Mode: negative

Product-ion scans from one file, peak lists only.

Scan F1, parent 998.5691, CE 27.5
m/z (Th)	abundance
70.8816	999
219.7550	351
576.6835	391

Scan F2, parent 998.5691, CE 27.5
m/z (Th)	abundance
112.9521	816
231.2147	999
337.1336	920
351.8289	948

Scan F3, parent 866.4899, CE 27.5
m/z (Th)	abundance
61.9883	999

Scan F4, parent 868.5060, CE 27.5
m/z (Th)	abundance
61.9883	999

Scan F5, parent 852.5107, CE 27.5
m/z (Th)	abundance
61.9883	999

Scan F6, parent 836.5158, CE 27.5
m/z (Th)	abundance
61.9882	999

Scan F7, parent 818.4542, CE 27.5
m/z (Th)	abundance
61.9883	999

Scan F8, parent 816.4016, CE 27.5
m/z (Th)	abundance
61.9883	999
80.9652	31

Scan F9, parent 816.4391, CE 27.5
m/z (Th)	abundance
61.9883	999

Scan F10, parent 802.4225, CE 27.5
m/z (Th)	abundance
61.9883	999

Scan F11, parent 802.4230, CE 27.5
m/z (Th)	abundance
61.9883	999

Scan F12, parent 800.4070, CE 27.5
m/z (Th)	abundance
61.9883	999

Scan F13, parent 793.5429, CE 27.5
m/z (Th)	abundance
61.9883	999

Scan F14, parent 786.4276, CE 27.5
m/z (Th)	abundance
61.9883	999

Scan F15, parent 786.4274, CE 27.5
m/z (Th)	abundance
61.9883	999

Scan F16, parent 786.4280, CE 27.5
m/z (Th)	abundance
61.9883	999

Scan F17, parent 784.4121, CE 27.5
m/z (Th)	abundance
61.9883	999

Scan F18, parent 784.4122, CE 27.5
m/z (Th)	abundance
61.9883	999

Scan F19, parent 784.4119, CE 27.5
m/z (Th)	abundance
61.9883	999

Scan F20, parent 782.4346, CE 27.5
m/z (Th)	abundance
61.9883	999

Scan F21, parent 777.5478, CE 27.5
m/z (Th)	abundance
61.9883	999

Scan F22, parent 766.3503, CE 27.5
m/z (Th)	abundance
61.9883	999

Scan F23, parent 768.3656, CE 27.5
m/z (Th)	abundance
61.9883	999

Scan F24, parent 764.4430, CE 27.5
m/z (Th)	abundance
61.9883	999
80.9651	28

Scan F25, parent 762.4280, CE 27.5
m/z (Th)	abundance
61.9883	999

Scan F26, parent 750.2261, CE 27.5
m/z (Th)	abundance
59.0138	26
61.9883	999

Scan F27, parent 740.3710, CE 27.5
m/z (Th)	abundance
61.9883	999

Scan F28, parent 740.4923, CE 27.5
m/z (Th)	abundance
61.9883	999
740.4922	23

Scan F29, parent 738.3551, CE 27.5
m/z (Th)	abundance
61.9883	999

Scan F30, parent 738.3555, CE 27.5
m/z (Th)	abundance
61.9883	999

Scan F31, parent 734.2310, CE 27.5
m/z (Th)	abundance
61.9883	999

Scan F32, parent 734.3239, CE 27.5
m/z (Th)	abundance
61.9883	999

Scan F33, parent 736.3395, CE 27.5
m/z (Th)	abundance
61.9883	999

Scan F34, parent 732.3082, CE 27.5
m/z (Th)	abundance
61.9883	999

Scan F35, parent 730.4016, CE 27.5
m/z (Th)	abundance
61.9883	999

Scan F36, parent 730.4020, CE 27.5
m/z (Th)	abundance
61.9883	999

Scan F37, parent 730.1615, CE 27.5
m/z (Th)	abundance
61.9883	999
299.0560	30

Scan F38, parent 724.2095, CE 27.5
m/z (Th)	abundance
61.9883	999

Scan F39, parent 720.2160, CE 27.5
m/z (Th)	abundance
61.9883	999
720.2247	29

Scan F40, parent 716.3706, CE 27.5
m/z (Th)	abundance
61.9883	999

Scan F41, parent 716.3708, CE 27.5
m/z (Th)	abundance
61.9883	999

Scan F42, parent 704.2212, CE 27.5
m/z (Th)	abundance
61.9883	999
704.2305	23

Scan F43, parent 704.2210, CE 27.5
m/z (Th)	abundance
61.9883	999

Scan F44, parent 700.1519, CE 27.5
m/z (Th)	abundance
61.9883	999

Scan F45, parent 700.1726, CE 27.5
m/z (Th)	abundance
61.9883	999
87.0088	23

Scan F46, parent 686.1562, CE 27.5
m/z (Th)	abundance
61.9883	999

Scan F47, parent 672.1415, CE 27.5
m/z (Th)	abundance
61.9883	999
315.0506	20

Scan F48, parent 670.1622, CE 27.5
m/z (Th)	abundance
61.9883	999

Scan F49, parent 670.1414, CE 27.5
m/z (Th)	abundance
61.9883	999
284.0327	20
299.0560	30

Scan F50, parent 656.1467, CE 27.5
m/z (Th)	abundance
61.9883	999

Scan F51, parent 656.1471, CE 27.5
m/z (Th)	abundance
61.9883	999

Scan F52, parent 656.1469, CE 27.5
m/z (Th)	abundance
61.9883	999
284.0328	26
299.0559	30
593.1516	38

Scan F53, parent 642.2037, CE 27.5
m/z (Th)	abundance
61.9883	999

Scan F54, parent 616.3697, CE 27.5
m/z (Th)	abundance
61.9883	999
255.2330	23
553.3737	60

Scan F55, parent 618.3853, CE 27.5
m/z (Th)	abundance
61.9883	999
78.9589	27

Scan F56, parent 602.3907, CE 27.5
m/z (Th)	abundance
61.9883	999

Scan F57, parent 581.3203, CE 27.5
m/z (Th)	abundance
61.9883	999

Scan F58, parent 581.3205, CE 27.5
m/z (Th)	abundance
61.9883	999

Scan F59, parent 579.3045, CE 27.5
m/z (Th)	abundance
61.9883	999
277.2167	22

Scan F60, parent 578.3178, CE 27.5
m/z (Th)	abundance
61.9883	999

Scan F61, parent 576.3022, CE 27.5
m/z (Th)	abundance
61.9883	999

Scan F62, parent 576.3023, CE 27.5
m/z (Th)	abundance
61.9883	999

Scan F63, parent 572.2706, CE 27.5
m/z (Th)	abundance
61.9883	999

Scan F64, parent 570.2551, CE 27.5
m/z (Th)	abundance
61.9883	999
69.4582	30

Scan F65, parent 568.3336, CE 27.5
m/z (Th)	abundance
61.9883	999

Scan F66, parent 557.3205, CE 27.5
m/z (Th)	abundance
61.9883	999

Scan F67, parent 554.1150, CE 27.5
m/z (Th)	abundance
61.9883	999

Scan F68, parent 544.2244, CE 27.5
m/z (Th)	abundance
61.9883	999

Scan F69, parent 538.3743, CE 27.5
m/z (Th)	abundance
61.9883	999

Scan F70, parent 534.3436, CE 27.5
m/z (Th)	abundance
61.9883	999
471.3474	201

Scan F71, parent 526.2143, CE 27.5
m/z (Th)	abundance
61.9883	999

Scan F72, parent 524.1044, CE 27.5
m/z (Th)	abundance
61.9883	999

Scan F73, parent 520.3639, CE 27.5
m/z (Th)	abundance
61.9883	999

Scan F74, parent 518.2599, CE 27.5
m/z (Th)	abundance
61.9883	999

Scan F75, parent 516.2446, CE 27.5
m/z (Th)	abundance
61.9883	999

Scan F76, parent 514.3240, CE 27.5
m/z (Th)	abundance
61.9882	999

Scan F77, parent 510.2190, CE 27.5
m/z (Th)	abundance
61.9883	999

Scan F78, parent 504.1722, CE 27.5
m/z (Th)	abundance
61.9883	999

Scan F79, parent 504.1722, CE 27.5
m/z (Th)	abundance
61.9883	999

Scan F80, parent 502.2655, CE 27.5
m/z (Th)	abundance
61.9883	999

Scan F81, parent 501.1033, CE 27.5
m/z (Th)	abundance
59.0137	145
60.9930	159
88.9880	999

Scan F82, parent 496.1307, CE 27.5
m/z (Th)	abundance
61.9883	999

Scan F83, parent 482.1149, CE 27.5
m/z (Th)	abundance
61.9883	999

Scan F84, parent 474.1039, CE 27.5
m/z (Th)	abundance
61.9883	999
411.1084	35

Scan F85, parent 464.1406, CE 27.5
m/z (Th)	abundance
59.0137	20
61.9883	999

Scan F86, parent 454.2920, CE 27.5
m/z (Th)	abundance
61.9883	999

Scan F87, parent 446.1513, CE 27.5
m/z (Th)	abundance
61.9883	999

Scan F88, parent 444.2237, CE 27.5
m/z (Th)	abundance
59.0138	46
61.9883	999

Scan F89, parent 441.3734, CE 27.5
m/z (Th)	abundance
441.3734	999

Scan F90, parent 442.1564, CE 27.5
m/z (Th)	abundance
61.9883	999

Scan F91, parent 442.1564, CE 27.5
m/z (Th)	abundance
61.9883	999
